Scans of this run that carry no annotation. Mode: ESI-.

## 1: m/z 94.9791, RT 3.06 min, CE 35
76.969	100
94.979	62

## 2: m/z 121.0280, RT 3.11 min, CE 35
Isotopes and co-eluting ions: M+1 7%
77.052	1
79.956	2
93.033	7
108.020	2
121.028	100

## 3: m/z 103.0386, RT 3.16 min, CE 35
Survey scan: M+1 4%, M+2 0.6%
57.033	50
59.012	8
59.024	2
59.049	2
60.008	9
85.028	3
101.023	3
103.039	100

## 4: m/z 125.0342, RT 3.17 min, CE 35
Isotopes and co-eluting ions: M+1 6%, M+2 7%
54.987	6
59.070	6
125.034	100

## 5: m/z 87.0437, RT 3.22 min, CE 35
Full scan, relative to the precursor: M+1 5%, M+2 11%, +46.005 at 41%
59.983	3
60.876	4
65.767	4
80.730	4
87.044	100

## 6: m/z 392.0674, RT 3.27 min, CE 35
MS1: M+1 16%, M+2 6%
71.012	5
88.039	100
146.081	40
166.053	8
198.953	4
218.102	59

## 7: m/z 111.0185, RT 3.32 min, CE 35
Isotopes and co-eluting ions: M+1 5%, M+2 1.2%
83.012	3
111.019	100

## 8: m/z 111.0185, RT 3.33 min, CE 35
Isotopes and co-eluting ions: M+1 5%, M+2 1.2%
60.990	9
68.994	100
69.033	14
85.028	12
92.901	10
106.885	8

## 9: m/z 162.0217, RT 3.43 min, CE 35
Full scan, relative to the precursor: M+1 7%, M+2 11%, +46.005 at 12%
53.919	8
73.031	9
84.044	54
88.039	19
90.046	10
96.964	32
136.006	100

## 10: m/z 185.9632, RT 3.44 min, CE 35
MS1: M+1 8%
57.909	26
57.974	38
80.069	33
87.044	71
112.039	40
114.957	34
115.960	92
125.096	100
131.127	44

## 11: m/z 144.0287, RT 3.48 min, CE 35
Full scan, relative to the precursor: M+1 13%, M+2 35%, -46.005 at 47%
50.940	22
56.975	25
59.012	64
74.023	33
85.028	55
87.007	30
102.054	100
116.136	29
129.867	33

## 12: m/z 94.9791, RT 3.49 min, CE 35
76.969	100
94.979	56

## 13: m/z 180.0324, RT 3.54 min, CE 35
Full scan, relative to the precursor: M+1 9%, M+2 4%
62.963	58
72.992	20
80.964	17
108.044	45
119.049	35
135.044	61
151.015	100
163.039	86

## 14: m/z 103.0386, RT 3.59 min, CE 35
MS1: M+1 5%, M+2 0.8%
57.033	38
59.012	100
60.008	13
103.039	81

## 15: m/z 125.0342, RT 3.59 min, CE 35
53.043	26
84.950	27
112.905	40
125.034	100

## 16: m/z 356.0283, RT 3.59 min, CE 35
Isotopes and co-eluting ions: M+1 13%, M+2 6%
79.956	4
166.017	100

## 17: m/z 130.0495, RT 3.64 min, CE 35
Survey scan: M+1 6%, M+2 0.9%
88.039	100
130.049	12

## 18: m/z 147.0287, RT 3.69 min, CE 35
52.913	24
59.012	100
71.012	41
85.028	71
87.007	31
130.992	28
132.012	34
147.027	83

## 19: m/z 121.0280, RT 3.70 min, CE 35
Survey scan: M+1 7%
58.559	4
84.310	5
88.259	5
93.033	13
121.028	100

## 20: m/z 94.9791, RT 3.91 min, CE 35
76.969	100
94.979	54

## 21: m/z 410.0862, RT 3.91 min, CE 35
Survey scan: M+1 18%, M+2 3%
79.956	4
166.017	100

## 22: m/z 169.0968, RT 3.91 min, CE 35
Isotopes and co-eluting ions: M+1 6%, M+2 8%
68.013	3
71.012	7
71.099	3
79.956	4
81.952	10
100.961	3
123.055	6
125.096	8
151.050	4
169.097	100

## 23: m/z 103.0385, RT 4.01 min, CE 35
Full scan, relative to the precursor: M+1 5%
57.033	9
59.012	100
60.008	4
73.028	96
103.039	41

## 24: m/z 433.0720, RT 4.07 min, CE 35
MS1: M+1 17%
59.012	38
71.012	21
72.992	3
89.023	100
111.019	4
115.002	5
117.018	46
135.029	5
166.017	4
321.080	4

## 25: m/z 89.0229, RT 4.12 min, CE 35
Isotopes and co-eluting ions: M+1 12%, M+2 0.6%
71.012	3
87.007	2
89.023	100

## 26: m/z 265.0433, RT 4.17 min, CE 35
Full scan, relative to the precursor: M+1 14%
82.029	16
94.028	15
110.023	100
111.018	10
122.023	10
124.000	16
140.034	10
152.034	10
164.032	16
174.016	14

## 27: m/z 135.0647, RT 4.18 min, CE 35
55.017	4
69.033	9
71.012	9
75.007	4
85.028	15
87.044	95
92.024	100
109.941	22
115.019	3
135.065	14

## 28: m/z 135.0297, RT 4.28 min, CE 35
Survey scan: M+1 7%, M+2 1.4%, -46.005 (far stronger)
69.033	2
85.028	3
87.044	16
92.024	47
109.941	3
135.030	100

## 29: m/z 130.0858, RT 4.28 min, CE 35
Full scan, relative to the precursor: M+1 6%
58.028	1
88.039	2
130.086	100

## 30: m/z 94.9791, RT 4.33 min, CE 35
76.968	100
94.979	52

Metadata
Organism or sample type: Mus musculus
MS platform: Thermo Q Exactive Orbitrap
Preparation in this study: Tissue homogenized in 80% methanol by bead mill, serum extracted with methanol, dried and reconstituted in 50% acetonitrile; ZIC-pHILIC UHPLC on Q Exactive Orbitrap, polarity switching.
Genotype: Akita diabetic dam
Treatment: 13C-glucose infusion of dam for 3 hours
Material: fetal brain
Time: embryonic day 18
Health: diabetic pregnancy (hyperglycemic)
Dataset: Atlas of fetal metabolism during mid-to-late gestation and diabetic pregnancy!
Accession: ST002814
